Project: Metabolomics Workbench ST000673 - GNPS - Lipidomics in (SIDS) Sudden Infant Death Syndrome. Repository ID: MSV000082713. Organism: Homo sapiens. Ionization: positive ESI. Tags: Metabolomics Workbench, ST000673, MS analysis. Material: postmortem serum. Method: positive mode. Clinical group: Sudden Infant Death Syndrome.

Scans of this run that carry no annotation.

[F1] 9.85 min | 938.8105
	(88.0773 5)
	(88.1133 144)
	(577.5066 6)
	(601.5188 11)
	(603.5320 105)
	(615.4841 7)
	(625.5209 16)
	(627.5297 51)
	(629.5412 7)
	(639.4797 6)
	(903.7473 5)
	(921.7437 23)
	(921.7679 7)
	(938.8013 999)

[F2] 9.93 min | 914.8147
	(88.1137 323)
	(601.5139 58)
	(603.5313 999)
	(615.4946 59)
	(897.7495 194)

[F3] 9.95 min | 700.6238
	(143.0160 182)
	(161.0272 29)
	(413.3080 300)
	(580.5466 32)
	(602.5119 77)
	(683.5973 999)
	(700.6210 519)

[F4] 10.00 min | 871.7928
	(243.2114 44)
	(244.2146 23)
	(261.2223 109)
	(262.2256 55)
	(263.2382 35)
	(313.2742 56)
	(314.2776 30)
	(317.2488 27)
	(337.2740 43)
	(338.2773 29)
	(524.4551 23)
	(548.4755 26)
	(550.4917 29)
	(571.4711 80)
	(572.4747 147)
	(573.4868 501)
	(574.4897 789)
	(575.5016 641)
	(576.5049 986)
	(577.5182 28)
	(578.5212 54)
	(597.4869 502)
	(598.4901 941)
	(599.5034 81)
	(600.5056 178)
	(601.5148 28)
	(602.5214 66)
	(626.5236 31)
	(836.7177 159)
	(854.7280 999)
	(868.9655 39)

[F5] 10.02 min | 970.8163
	(203.1797 43)
	(269.2258 59)
	(287.2369 43)
	(293.2266 27)
	(311.2365 44)
	(339.2887 192)
	(385.2729 31)
	(623.4987 109)
	(625.5169 999)
	(627.5331 30)
	(647.5034 29)
	(649.5164 953)
	(671.5002 236)
	(673.5159 28)
	(935.7484 29)
	(953.7545 291)

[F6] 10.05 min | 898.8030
	(243.2102 23)
	(261.2216 37)
	(262.2255 33)
	(263.2346 25)
	(337.2722 32)
	(338.2771 33)
	(339.2881 37)
	(340.2944 33)
	(549.4755 33)
	(551.4903 23)
	(574.4896 36)
	(575.4971 86)
	(576.5049 190)
	(577.5081 182)
	(597.4849 131)
	(598.4888 432)
	(599.4949 619)
	(600.5057 557)
	(601.5103 780)
	(602.5208 551)
	(603.5240 662)
	(604.5356 51)
	(605.5392 62)
	(624.5068 76)
	(625.5063 107)
	(626.5189 37)
	(627.5241 39)
	(652.5386 28)
	(653.5406 35)
	(863.7303 135)
	(881.7484 999)
	(895.8976 26)

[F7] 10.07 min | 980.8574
	(100.1133 5)
	(101.1120 6)
	(102.1291 185)
	(178.1197 8)
	(204.0222 8)
	(281.0501 12)
	(291.2327 5)
	(295.1003 5)
	(355.0698 10)
	(429.0926 11)
	(429.3699 10)
	(430.0908 9)
	(430.3808 26)
	(445.3649 23)
	(503.1046 16)
	(504.1033 10)
	(521.4481 7)
	(549.4753 7)
	(577.5147 8)
	(655.4999 9)
	(794.7129 31)
	(821.7507 14)
	(825.6785 6)
	(826.6758 5)
	(879.6308 9)
	(927.7640 6)
	(927.8042 12)
	(945.7848 11)
	(945.8259 7)
	(946.6664 5)
	(963.6703 9)
	(963.7133 32)
	(963.7450 27)
	(980.8558 999)

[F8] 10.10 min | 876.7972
	(74.0986 107)
	(100.1128 6)
	(184.0726 10)
	(575.4911 11)
	(576.4982 15)
	(577.5118 30)
	(578.5117 16)
	(579.5172 11)
	(601.5173 5)
	(602.5159 9)
	(603.5259 17)
	(604.5272 14)
	(605.5347 8)
	(620.4724 9)
	(761.5898 7)
	(789.6127 22)
	(858.7369 7)
	(859.7499 15)
	(876.7890 999)

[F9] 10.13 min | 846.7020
	(211.2053 25)
	(245.2261 31)
	(263.2364 93)
	(265.2524 36)
	(285.2412 32)
	(313.2733 29)
	(319.2626 20)
	(339.2885 38)
	(547.4677 847)
	(549.4836 999)
	(551.5041 114)
	(573.4833 714)
	(575.4991 629)
	(577.5159 90)
	(601.5144 957)
	(603.5289 99)
	(629.5463 21)
	(811.7139 79)
	(829.7242 439)
	(844.0450 44)

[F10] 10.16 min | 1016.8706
	(88.1126 98)
	(100.1129 7)
	(116.1420 13)
	(162.1040 8)
	(575.5082 16)
	(601.5098 20)
	(872.7668 51)
	(878.7057 10)
	(901.7341 15)
	(956.7151 146)
	(999.6525 21)
	(999.6880 106)
	(1016.8636 999)

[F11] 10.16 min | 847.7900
	(261.2211 50)
	(262.2241 26)
	(313.2740 39)
	(314.2747 25)
	(524.4739 28)
	(546.4596 23)
	(547.4713 204)
	(548.4733 381)
	(549.4860 271)
	(550.4890 478)
	(551.5019 297)
	(552.5048 513)
	(573.4861 504)
	(574.4886 999)
	(575.5010 122)
	(576.5038 263)
	(577.5172 49)
	(578.5192 109)
	(601.5161 141)
	(602.5204 371)
	(603.5342 63)
	(604.5358 153)
	(812.7165 100)
	(830.7279 311)
	(845.0457 21)

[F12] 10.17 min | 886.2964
	(563.4935 23)
	(564.5123 28)
	(565.5036 26)
	(578.5375 11)
	(580.8303 44)
	(581.8295 561)
	(582.8371 53)
	(586.4756 11)
	(587.5011 20)
	(589.5064 14)
	(612.4971 13)
	(612.8738 13)
	(613.8859 239)
	(614.8904 37)
	(785.5704 14)
	(867.8237 14)
	(868.7502 20)
	(868.8369 53)
	(869.7443 36)
	(877.7213 70)
	(886.2892 999)

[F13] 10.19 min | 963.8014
	(59.0635 36)
	(88.1148 6)
	(564.4686 8)
	(577.5120 6)
	(578.4955 9)
	(589.4753 6)
	(599.4969 25)
	(601.5106 28)
	(876.6747 29)
	(878.7185 128)
	(881.7145 7)
	(881.7446 12)
	(903.7053 14)
	(903.7344 44)
	(905.7439 11)
	(928.7825 20)
	(960.7916 5)
	(963.8087 999)

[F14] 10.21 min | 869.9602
	(88.1124 51)
	(89.1178 51)
	(184.0642 37)
	(184.0740 171)
	(522.4612 93)
	(523.4683 93)
	(576.5010 163)
	(596.4584 66)
	(596.4791 66)
	(624.5174 34)
	(782.5662 999)
	(782.6027 171)
	(851.8474 119)
	(852.7041 357)

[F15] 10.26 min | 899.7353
	(243.2104 29)
	(261.2207 62)
	(262.2229 28)
	(263.2364 23)
	(265.2516 27)
	(287.2361 35)
	(289.2523 23)
	(313.2730 38)
	(314.2762 20)
	(337.2734 25)
	(339.2888 83)
	(340.2923 49)
	(549.4865 65)
	(550.4892 96)
	(552.4982 22)
	(575.5011 189)
	(576.5048 317)
	(577.5168 255)
	(578.5199 450)
	(597.4857 71)
	(598.4888 157)
	(599.5008 512)
	(600.5042 959)
	(601.5165 396)
	(602.5196 741)
	(603.5323 364)
	(604.5355 705)
	(625.5166 201)
	(626.5203 450)
	(627.5322 28)
	(628.5356 64)
	(654.5468 43)
	(864.7476 140)
	(882.7590 999)
	(896.9062 37)

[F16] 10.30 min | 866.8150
	(59.0623 7)
	(88.0803 5)
	(88.1134 215)
	(184.0741 5)
	(524.4725 12)
	(577.5209 5)
	(623.5066 7)
	(806.7523 6)
	(866.8075 999)

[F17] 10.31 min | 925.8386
	(203.1790 47)
	(265.2526 29)
	(269.2262 51)
	(270.2288 25)
	(287.2370 89)
	(288.2400 42)
	(313.2603 60)
	(314.2589 35)
	(315.2677 28)
	(337.2744 20)
	(339.2889 131)
	(340.2931 66)
	(575.5016 150)
	(576.5061 241)
	(577.5165 143)
	(578.5197 231)
	(601.5178 101)
	(602.5194 198)
	(603.5327 596)
	(604.5354 999)
	(625.5161 352)
	(626.5203 720)
	(627.5325 104)
	(628.5364 224)
	(651.5312 193)
	(652.5355 449)
	(890.7634 88)
	(908.7738 834)
	(922.8300 31)

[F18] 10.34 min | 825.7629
	(184.0757 7)
	(211.2093 9)
	(495.4376 8)
	(495.4521 6)
	(496.4413 35)
	(521.4373 8)
	(522.4469 11)
	(523.4663 82)
	(524.4684 110)
	(524.5156 8)
	(525.4778 115)
	(526.4786 88)
	(538.4869 6)
	(549.4792 27)
	(550.4721 8)
	(550.4953 49)
	(551.4917 139)
	(552.4946 145)
	(553.5124 30)
	(554.5075 29)
	(577.5070 8)
	(577.5314 12)
	(578.4891 6)
	(578.5172 43)
	(579.5201 84)
	(580.5256 94)
	(606.5461 12)
	(607.5549 36)
	(608.5685 90)
	(808.7667 10)
	(823.1355 10)
	(825.7554 999)

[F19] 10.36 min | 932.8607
	(74.0986 41)
	(75.0999 8)
	(101.1113 6)
	(102.1289 137)
	(932.8559 999)

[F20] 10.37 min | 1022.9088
	(88.1094 25)
	(88.1154 57)
	(89.1178 22)
	(116.1426 999)
	(139.1272 25)
	(140.1084 38)
	(166.0869 33)
	(166.1324 83)
	(603.5299 30)
	(874.7816 48)
	(879.6901 36)
	(879.7361 296)
	(880.7127 135)
	(880.7543 84)
	(905.7312 36)
	(906.7127 109)
	(922.2894 61)
	(1005.7341 64)

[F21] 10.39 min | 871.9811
	(149.1307 73)
	(184.0723 212)
	(246.2225 76)
	(250.2474 76)
	(252.2677 38)
	(549.4833 254)
	(550.4790 94)
	(550.5005 56)
	(571.4800 57)
	(572.4606 29)
	(572.5606 86)
	(572.5858 201)
	(573.4842 432)
	(574.4827 115)
	(575.5060 375)
	(576.5060 385)
	(597.4783 304)
	(597.5057 88)
	(598.4967 383)
	(598.5687 88)
	(599.4928 59)
	(601.5196 59)
	(756.5219 99)
	(770.5933 33)
	(784.5615 477)
	(784.5873 999)
	(854.7670 35)
	(854.8640 70)

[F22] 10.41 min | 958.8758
	(59.0638 7)
	(60.0844 5)
	(74.0994 18)
	(100.1132 6)
	(101.1096 6)
	(102.1289 249)
	(958.8734 999)

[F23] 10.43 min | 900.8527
	(245.2260 23)
	(261.2213 21)
	(263.2368 64)
	(265.2524 49)
	(289.2524 47)
	(337.2742 26)
	(339.2893 75)
	(551.5020 23)
	(575.5020 102)
	(577.5158 356)
	(599.4998 462)
	(601.5143 999)
	(603.5294 878)
	(605.5445 203)
	(627.5306 393)
	(865.7610 131)
	(883.7692 712)
	(897.9144 40)

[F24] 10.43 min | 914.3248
	(592.5371 8)
	(608.8574 28)
	(609.8649 225)
	(610.8714 319)
	(611.8768 228)
	(612.8842 132)
	(613.8884 54)
	(895.8701 13)
	(905.7516 13)
	(914.3242 999)

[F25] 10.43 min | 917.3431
	(611.8768 75)
	(612.8831 689)
	(613.8902 424)
	(614.8936 44)
	(917.3415 999)

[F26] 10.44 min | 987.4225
	(88.1130 121)
	(102.1295 14)
	(103.0848 6)
	(116.1448 6)
	(905.7488 164)
	(929.7531 9)
	(987.4203 999)

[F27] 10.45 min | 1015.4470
	(116.1427 360)
	(369.3481 280)
	(575.5106 175)
	(605.5417 119)
	(880.7332 288)
	(930.7515 999)
	(930.8036 74)
	(933.7560 556)
	(955.7293 851)
	(971.7453 151)
	(1015.4326 618)

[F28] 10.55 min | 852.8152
	(550.4896 29)
	(551.4992 184)
	(552.5045 488)
	(553.5074 495)
	(577.5170 253)
	(578.5207 847)
	(579.5230 999)
	(607.5536 27)
	(835.7576 24)

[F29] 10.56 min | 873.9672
	(95.0881 43)
	(184.0709 46)
	(184.0803 117)
	(526.4705 81)
	(551.4684 62)
	(551.4960 228)
	(552.5165 124)
	(573.4796 148)
	(574.4543 32)
	(574.4911 127)
	(575.4987 676)
	(576.5095 832)
	(577.5137 191)
	(577.5331 42)
	(578.5033 106)
	(578.5423 42)
	(599.4902 236)
	(600.5134 895)
	(600.6291 43)
	(601.4942 43)
	(601.5427 43)
	(602.5175 22)
	(603.5313 87)
	(758.5688 267)
	(786.5511 62)
	(786.5918 999)
	(786.6338 124)
	(855.7477 271)
	(856.7193 52)
	(856.7507 293)

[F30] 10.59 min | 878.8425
	(575.5006 63)
	(576.5042 208)
	(577.5132 512)
	(578.5195 917)
	(579.5228 999)
	(580.5355 196)
	(581.5389 210)
	(603.5323 208)
	(604.5353 712)
	(605.5384 846)
	(861.7782 78)

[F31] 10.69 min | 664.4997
	(88.1137 41)
	(102.1281 33)
	(133.0879 38)
	(135.1192 21)
	(161.1335 35)
	(189.1642 26)
	(217.1978 22)
	(257.2255 24)
	(277.2164 52)
	(287.2766 40)
	(367.3264 48)
	(369.3492 999)
	(440.2011 70)
	(495.2654 59)
	(496.2816 134)
	(549.4897 31)
	(551.3062 21)
	(552.3223 141)
	(563.4056 76)
	(577.4226 68)
	(589.6301 22)
	(604.1402 22)
	(608.3979 121)
	(617.1915 22)
	(629.5342 355)
	(629.6932 30)
	(646.5623 53)
	(647.3721 30)
	(647.4293 102)
	(647.5347 96)
	(647.5755 55)
	(647.6605 75)

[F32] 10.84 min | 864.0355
	(184.0750 45)
	(241.2729 41)
	(265.2529 22)
	(323.2932 48)
	(563.5308 361)
	(563.5566 79)
	(564.5426 800)
	(576.4995 27)
	(577.5223 171)
	(578.4930 48)
	(578.5219 347)
	(579.5320 123)
	(580.5394 48)
	(589.5134 49)
	(589.5519 494)
	(590.5580 999)
	(590.6225 32)
	(604.5233 66)
	(605.5519 66)
	(606.5431 137)
	(762.5768 61)
	(762.6072 307)
	(828.8686 58)
	(846.7726 65)
	(846.8022 201)

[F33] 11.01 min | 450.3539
	(59.0623 129)
	(59.0671 29)
	(60.0835 97)
	(74.1011 33)
	(88.1117 587)
	(349.1797 72)
	(349.1876 179)
	(383.0652 112)
	(433.2478 60)
	(433.3333 279)
	(450.3481 999)

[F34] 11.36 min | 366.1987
	(88.1131 699)
	(201.0437 94)
	(223.1101 55)
	(279.0927 999)
	(279.1821 23)
	(282.1785 41)
	(324.1895 27)
	(331.2518 60)
	(366.1989 331)

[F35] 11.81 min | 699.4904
	(120.9666 6)
	(522.1408 10)
	(579.5330 168)
	(595.1687 13)
	(601.5146 215)
	(639.1572 78)
	(657.1724 6)
	(699.4875 999)

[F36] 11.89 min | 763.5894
	(184.0726 135)
	(185.0766 28)
	(616.1724 423)
	(763.5996 999)

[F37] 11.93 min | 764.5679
	(88.1133 9)
	(102.1284 62)
	(184.0726 27)
	(185.0763 6)
	(579.5330 250)
	(616.1752 34)
	(617.1776 206)
	(623.4998 67)
	(704.2967 11)
	(764.5737 999)

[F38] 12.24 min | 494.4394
	(60.0819 30)
	(84.0852 22)
	(88.1134 507)
	(102.1284 999)
	(103.1316 452)
	(104.1369 38)
	(214.1376 22)
	(393.2128 27)
	(407.2265 82)
	(407.2490 78)
	(477.3071 221)
	(477.4689 22)

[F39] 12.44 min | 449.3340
	(59.0634 382)
	(88.1127 29)
	(102.1289 11)
	(366.2174 13)
	(368.3383 15)
	(414.3039 26)
	(449.3397 999)

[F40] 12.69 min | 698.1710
	(521.1395 115)
	(594.1682 195)
	(638.1569 999)
	(656.1642 98)
	(698.1776 562)
